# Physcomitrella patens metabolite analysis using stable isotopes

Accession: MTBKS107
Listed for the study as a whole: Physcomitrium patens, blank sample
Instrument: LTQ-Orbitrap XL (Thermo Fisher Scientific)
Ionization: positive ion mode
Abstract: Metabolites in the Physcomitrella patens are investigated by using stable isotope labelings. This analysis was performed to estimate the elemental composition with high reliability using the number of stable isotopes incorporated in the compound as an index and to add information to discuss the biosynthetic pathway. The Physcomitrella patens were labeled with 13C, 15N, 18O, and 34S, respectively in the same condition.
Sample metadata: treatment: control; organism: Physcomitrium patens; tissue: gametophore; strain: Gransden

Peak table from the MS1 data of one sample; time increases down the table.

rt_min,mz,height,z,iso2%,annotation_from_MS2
5.36,502.915,1.0e6,-,-,
5.36,297.036,9.5e5,-,-,
5.36,670.838,9.4e5,-,-,
5.36,672.836,4.6e5,-,-,
5.36,588.874,4.2e5,-,-,
5.36,754.799,4.2e5,-,-,
5.36,420.952,4.0e5,-,-,
5.36,504.913,3.3e5,-,-,
5.36,756.797,2.6e5,-,-,
5.36,509.104,2.4e5,-,-,
5.36,838.760,2.2e5,-,-,
5.38,175.119,1.8e7,1,-,
5.38,372.235,1.8e6,1,-,
5.38,387.186,1.0e6,-,-,
5.38,349.231,9.2e5,1,-,
5.38,425.142,7.5e5,-,-,
5.38,561.298,2.8e5,-,-,
5.38,176.116,2.2e5,-,-,
5.38,196.048,2.0e5,-,-,
5.38,380.062,2.0e5,-,-,
5.41,236.080,1.4e6,-,-,
5.41,342.106,4.9e5,-,-,
5.41,478.262,3.6e5,-,-,
5.41,348.998,2.2e5,-,-,
5.44,304.150,2.5e6,1,-,
5.44,198.124,2.1e6,1,-,
5.44,311.042,4.2e5,-,-,
5.44,143.574,3.6e5,-,-,
5.44,152.579,3.6e5,2,-,
5.44,174.887,3.5e5,-,-,
5.47,462.228,2.1e6,1,5,
5.50,134.057,5.9e5,-,-,
5.53,265.112,3.3e7,1,4,
5.53,133.060,1.4e7,1,-,
5.53,261.037,4.6e5,1,-,
5.53,266.110,4.5e5,-,-,
5.53,144.048,4.2e5,1,-,
5.53,298.993,3.5e5,1,6,
5.53,525.142,2.6e5,-,-,
5.53,243.027,2.5e5,1,-,
5.55,134.057,6.0e5,-,-,
5.55,203.103,5.5e5,1,-,
5.55,133.058,2.2e5,-,-,
5.58,366.080,1.6e6,1,2,
5.58,144.618,4.2e5,-,-,
5.58,402.056,2.2e5,-,-,
5.61,133.060,1.4e7,1,-,
5.61,106.050,1.1e7,1,-,
5.61,393.090,1.2e6,1,-,
5.61,211.092,4.2e5,-,-,
5.61,238.103,4.2e5,-,-,
5.61,274.080,2.9e5,-,-,
5.61,285.119,2.8e5,-,-,
5.61,396.090,2.0e5,-,-,
5.64,106.050,7.4e6,1,1,
5.64,286.113,2.0e5,-,-,
5.67,130.050,1.0e6,-,-,
5.67,279.048,4.1e5,-,-,
5.67,204.027,3.0e5,-,-,
5.70,196.961,9.4e5,-,-,
5.70,140.011,8.4e5,1,-,
5.70,116.034,6.3e5,-,-,
5.70,232.022,3.2e5,-,-,
5.70,394.075,3.1e5,-,-,
5.70,294.938,2.4e5,-,-,
5.72,147.076,3.4e7,1,1,
5.72,134.045,7.9e6,1,1,
5.72,184.073,7.1e5,1,-,
5.72,407.106,2.7e5,1,-,
5.72,280.114,2.5e5,-,-,
5.72,672.022,2.2e5,-,-,
5.75,130.050,4.7e6,1,-,
5.75,120.066,7.5e5,-,-,
5.75,489.100,7.5e5,1,-,
5.75,587.076,3.9e5,-,-,
5.75,685.053,3.2e5,-,-,
5.75,147.078,3.0e5,-,-,
5.75,831.123,3.0e5,-,-,
5.75,733.146,2.9e5,-,-,
5.75,391.122,2.3e5,-,-,
5.75,148.073,2.3e5,-,-,
5.75,929.100,2.2e5,-,-,
5.75,635.169,2.2e5,-,-,
5.78,147.076,3.5e7,1,1,
5.78,293.146,1.6e6,1,-,
5.78,104.107,1.6e6,1,-,
5.78,104.070,3.3e5,-,-,
5.78,537.192,3.0e5,1,-,
5.81,502.156,2.3e5,1,-,
5.81,185.032,2.0e5,-,-,
5.83,120.066,1.9e6,1,-,
5.83,148.060,1.0e6,-,-,
5.83,393.127,2.5e5,1,-,
5.86,258.110,6.6e6,1,1,
5.86,104.071,5.3e6,1,-,
5.86,247.058,6.3e5,1,-,
5.86,250.140,3.5e5,-,-,
5.86,350.121,3.3e5,1,-,
5.86,459.150,2.7e5,-,-,
5.86,361.173,2.6e5,-,-,
5.89,148.060,9.3e6,1,1,
5.89,102.055,3.1e5,-,-,
5.89,251.124,2.2e5,-,-,
5.92,394.111,7.2e5,1,-,
5.92,295.114,5.2e5,1,-,
5.92,176.103,3.5e5,1,-,
5.94,148.060,1.8e7,1,1,
5.94,104.071,4.9e6,1,-,
5.94,504.156,2.5e5,1,-,
5.97,262.103,3.9e6,1,1,
5.97,176.103,8.4e5,1,-,
5.97,328.124,4.0e5,1,-,
5.97,198.097,3.7e5,-,-,
6.00,279.048,5.7e5,1,-,
6.00,261.037,5.2e5,1,-,
6.00,144.071,2.8e5,-,-,
6.03,152.584,8.5e6,2,-,
6.03,304.161,6.1e6,1,1,
6.03,242.616,4.2e5,2,-,
6.03,343.124,3.2e5,1,-,
6.03,175.119,3.0e5,-,-,
6.03,219.027,2.2e5,1,6,
6.03,459.111,1.9e5,1,-,
6.06,152.584,9.2e6,2,-,
6.06,414.046,2.9e5,1,-,
6.06,417.160,2.7e5,1,-,
6.09,323.642,1.0e6,2,-,
6.09,198.097,7.2e5,1,-,
6.09,490.177,6.7e5,1,-,
6.09,145.050,3.6e5,-,-,
6.12,360.150,3.6e6,1,-,
6.12,685.240,1.2e6,1,6,
6.12,441.101,4.8e5,1,-,
6.12,381.079,4.6e5,1,7,
6.12,263.087,2.9e5,1,-,
6.12,180.087,2.5e5,-,-,
6.12,494.701,2.2e5,2,-,
6.12,256.103,2.0e5,-,-,
6.15,134.056,1.0e6,1,-,
6.15,702.267,4.4e5,1,5,
6.15,477.157,3.9e5,1,-,
6.15,117.030,3.2e5,-,-,
6.15,207.585,2.0e5,2,-,
6.18,519.178,6.4e6,1,3,
6.18,695.233,1.1e6,-,-,
6.18,861.295,4.5e5,1,-,
6.18,177.065,2.0e5,-,-,
6.22,177.062,1.5e7,1,1,
6.22,353.116,3.6e6,1,-,
6.22,529.171,3.6e5,-,-,
6.22,178.059,2.2e5,-,-,
6.22,427.095,2.0e5,-,-,
6.26,191.103,2.2e6,1,-,
6.26,857.286,5.6e5,1,-,
6.29,681.231,6.2e6,1,7,
6.29,1185.401,1.0e6,1,-,
6.29,695.272,3.6e5,-,-,
6.29,603.153,2.1e5,-,-,
6.33,325.113,1.3e7,1,2,
6.33,522.203,6.4e6,1,4,
6.33,649.219,2.6e6,1,5,
6.33,1026.372,2.5e6,-,-,
6.33,829.282,2.0e6,1,-,
6.33,1009.346,1.6e6,1,11,
6.33,543.132,6.4e5,1,-,
6.33,811.272,2.8e5,-,-,
6.33,1107.323,2.8e5,1,-,
6.33,1023.348,2.5e5,-,-,
6.33,488.169,2.2e5,-,-,
6.37,505.176,2.4e6,1,3,
6.37,864.319,1.7e6,1,-,
6.37,163.060,1.3e6,1,-,
6.37,255.107,6.0e5,-,-,
6.37,1206.436,4.9e5,-,-,
6.37,259.081,3.3e5,1,-,
6.37,861.294,3.2e5,-,-,
6.37,272.134,3.1e5,-,-,
6.37,134.081,2.8e5,-,-,
6.41,276.119,2.5e6,1,-,
6.41,116.071,1.5e6,-,-,
6.41,618.235,5.0e5,1,-,
6.41,1189.409,3.2e5,1,-,
6.41,738.151,3.0e5,1,-,
6.41,280.085,2.6e5,1,-,
6.44,360.150,7.4e6,1,2,
6.44,702.266,2.3e6,1,7,
6.44,1044.383,1.5e6,1,14,
6.44,145.050,9.8e5,1,-,
6.44,289.092,8.9e5,1,-,
6.44,286.092,6.3e5,1,-,
6.44,381.079,6.1e5,1,7,
6.44,847.293,5.6e5,1,9,
6.44,388.181,4.7e5,1,-,
6.44,458.187,3.1e5,-,-,
6.44,307.102,2.8e5,1,-,
6.44,723.196,2.0e5,-,-,
6.48,343.123,3.7e6,1,2,
6.48,685.240,2.8e6,1,7,
6.48,523.187,1.7e6,1,4,
6.48,163.060,1.6e6,1,-,
6.48,159.051,1.3e6,1,-,
6.48,1027.357,1.3e6,1,13,
6.48,361.134,7.8e5,1,-,
6.48,339.115,7.6e5,1,-,
6.48,1106.379,7.0e5,2,-,
6.48,127.039,5.2e5,1,-,
6.48,1369.472,4.7e5,1,21,
6.48,204.087,3.6e5,1,-,
6.48,1386.500,3.3e5,1,22,
6.48,321.104,2.8e5,1,-,
6.48,1114.892,2.7e5,2,-,
6.48,843.284,2.6e5,1,-,
6.48,501.168,2.4e5,1,-,
6.48,1117.388,2.4e5,2,-,
6.55,354.108,8.7e5,1,-,
6.55,196.068,2.1e5,-,-,
6.55,311.127,1.9e5,-,-,
6.58,196.064,1.2e7,1,4,
6.58,391.120,5.3e6,1,9,
6.58,555.207,1.8e6,1,4,
6.58,213.090,1.2e6,1,3,
6.58,897.323,1.2e6,1,8,
6.58,241.122,9.5e5,1,4,
6.58,586.177,6.9e5,-,-,
6.58,538.180,6.5e5,1,4,
6.58,376.127,5.3e5,1,-,
6.58,358.117,2.4e5,1,-,
6.62,667.229,2.2e6,1,5,
6.62,862.286,3.2e5,1,-,
6.65,487.166,1.2e6,1,3,
6.65,1026.373,4.6e5,-,-,
6.65,391.146,3.3e5,1,-,
6.65,1009.346,2.8e5,1,-,
6.69,864.319,6.6e5,1,10,
6.69,205.118,2.3e5,-,-,
6.73,522.203,2.0e6,1,3,
6.77,829.282,1.8e6,1,10,
6.77,246.091,4.4e5,1,-,
6.81,846.309,1.7e6,1,9,
6.81,649.219,1.4e6,1,6,
6.81,684.256,1.1e6,1,6,
6.81,242.087,5.2e5,1,-,
6.81,231.613,4.4e5,2,-,
6.89,631.243,5.5e5,-,-,
6.89,388.164,4.5e5,-,-,
6.89,272.106,2.6e5,-,-,
6.89,272.088,2.2e5,-,-,
6.89,238.038,2.1e5,-,-,
6.89,364.135,2.1e5,-,-,
6.93,217.106,1.3e7,2,-,
6.93,433.204,2.6e6,1,2,
6.93,991.335,1.5e6,1,14,
6.93,712.269,1.4e6,2,-,
6.93,1008.362,1.1e6,1,14,
6.93,811.272,7.5e5,1,9,
6.93,206.102,3.1e5,-,-,
6.93,304.161,1.9e5,-,-,
6.96,230.096,1.6e6,1,-,
6.96,1153.388,1.2e6,1,15,
6.96,973.324,3.9e5,1,13,
6.96,1170.415,2.8e5,1,17,
6.96,793.296,2.6e5,2,-,
6.99,256.082,7.3e6,1,1,
6.99,281.627,5.8e6,2,-,
6.99,356.119,3.7e6,1,2,
6.99,339.092,3.0e6,1,2,
6.99,291.130,2.4e6,1,-,
6.99,346.148,1.4e6,2,-,
6.99,405.162,1.4e6,-,-,
6.99,450.670,1.1e6,2,-,
6.99,277.103,1.0e6,-,-,
6.99,320.145,8.2e5,-,-,
6.99,174.087,7.6e5,-,-,
6.99,677.177,7.4e5,1,-,
6.99,694.204,6.8e5,1,-,
6.99,562.247,6.5e5,-,-,
6.99,348.070,6.3e5,-,-,
6.99,501.145,5.8e5,1,-,
6.99,305.146,5.5e5,-,-,
6.99,124.039,4.8e5,-,-,
6.99,664.117,3.5e5,1,-,
6.99,1315.441,3.4e5,1,21,
6.99,130.097,3.4e5,-,-,
6.99,518.172,3.3e5,1,-,
6.99,534.204,3.0e5,1,-,
6.99,449.188,2.9e5,1,-,
6.99,224.014,2.5e5,-,-,
6.99,515.191,2.5e5,-,-,
6.99,240.121,2.1e5,3,-,
6.99,141.018,2.1e5,-,-,
6.99,219.098,2.0e5,-,-,
6.99,217.118,2.0e5,-,-,
6.99,140.082,2.0e5,-,-,
7.02,476.126,2.9e5,2,-,
7.02,178.043,2.6e5,-,-,
7.02,278.573,2.5e5,2,-,
7.02,410.670,2.0e5,2,-,
7.02,146.092,2.0e5,-,-,
7.05,307.083,2.0e6,2,-,
7.09,118.086,1.0e7,-,-,
7.09,456.171,8.2e5,1,-,
7.09,321.962,4.1e5,-,-,
7.09,613.159,2.2e5,1,-,
7.09,293.008,2.0e5,1,-,
7.13,460.203,2.5e5,1,-,
7.20,406.146,2.7e5,1,-,
7.32,360.150,5.7e5,1,-,
7.32,229.975,2.0e5,1,-,
7.54,202.180,2.4e5,1,-,
7.90,118.086,2.9e5,-,-,
8.02,118.086,4.4e5,1,-,
8.10,118.086,4.1e5,1,-,
8.14,217.106,2.4e5,2,-,
8.23,300.129,2.0e5,1,2,
8.27,238.074,2.1e5,1,4,
8.97,256.082,2.2e5,1,1,
9.10,210.061,2.7e5,1,1,
9.67,232.980,8.7e5,1,3,
9.67,186.956,3.6e5,1,-,
9.84,281.627,2.0e6,2,-,
9.84,356.119,2.0e6,1,2,
9.84,177.039,1.7e6,1,-,
9.84,339.092,1.2e6,1,-,
9.84,150.058,3.7e5,1,-,
9.84,291.130,3.4e5,1,-,
9.84,694.204,3.1e5,-,-,
9.84,124.039,2.4e5,1,-,
9.84,348.070,2.3e5,-,-,
9.84,1153.388,2.2e5,1,19,
9.87,238.074,7.8e5,1,-,
9.87,256.066,2.8e5,1,-,
9.87,501.145,2.0e5,1,-,
9.91,406.146,2.1e5,1,-,
9.99,346.148,5.7e5,2,-,
10.07,210.061,7.4e5,1,1,
10.16,107.070,2.6e5,1,-,
10.33,130.050,2.0e5,1,-,
10.85,130.050,5.1e5,1,-,
10.90,300.129,4.4e5,1,2,
11.19,307.083,1.1e6,2,-,
11.19,232.980,9.5e5,1,3,
11.79,410.670,2.3e5,2,-,
11.87,132.102,4.1e5,1,-,
11.91,182.081,2.3e5,-,-,
12.04,182.081,8.5e5,1,-,
12.04,276.101,2.6e5,1,4,
12.07,132.102,2.3e6,1,-,
12.11,284.134,2.0e5,1,-,
12.15,132.102,2.7e6,1,-,
12.26,138.091,1.6e6,1,-,
12.26,121.065,8.6e5,1,-,
12.33,187.135,2.4e5,2,-,
12.36,182.081,2.6e6,1,-,
12.56,132.102,4.6e6,1,-,
12.56,138.091,8.3e5,-,-,
12.59,132.102,4.1e6,1,-,C6H14NO2+
12.59,510.195,2.4e5,1,7,
12.59,212.125,2.0e5,2,-,
12.62,138.091,3.5e6,1,-,
12.62,121.065,1.9e6,1,-,
12.65,121.065,1.8e6,1,-,
12.69,138.091,3.5e6,1,-,
12.69,121.065,1.3e6,1,-,
12.80,187.135,2.1e5,-,-,
12.84,367.117,4.8e5,1,3,
12.84,255.601,2.1e5,2,-,
12.89,187.135,2.6e5,-,-,
12.96,172.157,1.5e6,2,-,
12.96,212.125,2.2e5,-,-,
13.20,343.307,2.0e6,1,2,
13.23,172.659,2.6e5,-,-,
13.27,288.192,3.1e5,1,-,
13.31,306.101,3.0e5,1,3,
13.31,294.599,2.9e5,2,-,
13.43,348.129,2.6e5,1,4,
13.56,188.141,9.0e5,-,-,
13.56,430.134,4.2e5,1,2,
13.66,375.275,4.4e6,1,2,
13.81,188.141,7.7e6,2,-,
13.84,494.198,2.8e5,1,3,
13.84,579.886,2.1e5,3,-,
13.87,298.150,4.4e5,1,1,
13.89,357.322,1.5e6,1,-,
13.92,648.272,6.8e5,1,4,
13.92,388.135,2.4e5,1,-,
13.98,163.652,2.2e5,1,-,
14.01,179.165,6.7e6,2,-,
14.01,386.129,2.2e5,1,-,
14.04,163.152,5.2e6,2,-,
14.09,247.129,1.6e6,1,1,
14.12,328.160,3.3e5,1,-,
14.12,263.096,2.2e5,1,4,
14.18,163.152,6.5e6,1,-,
14.21,325.296,6.6e6,1,2,
14.24,163.152,5.5e6,1,-,
14.24,298.150,1.0e6,1,1,
14.27,119.070,3.7e5,1,-,
14.30,144.048,3.3e5,1,3,
14.33,322.113,2.5e5,1,-,
14.37,442.138,5.1e5,1,4,
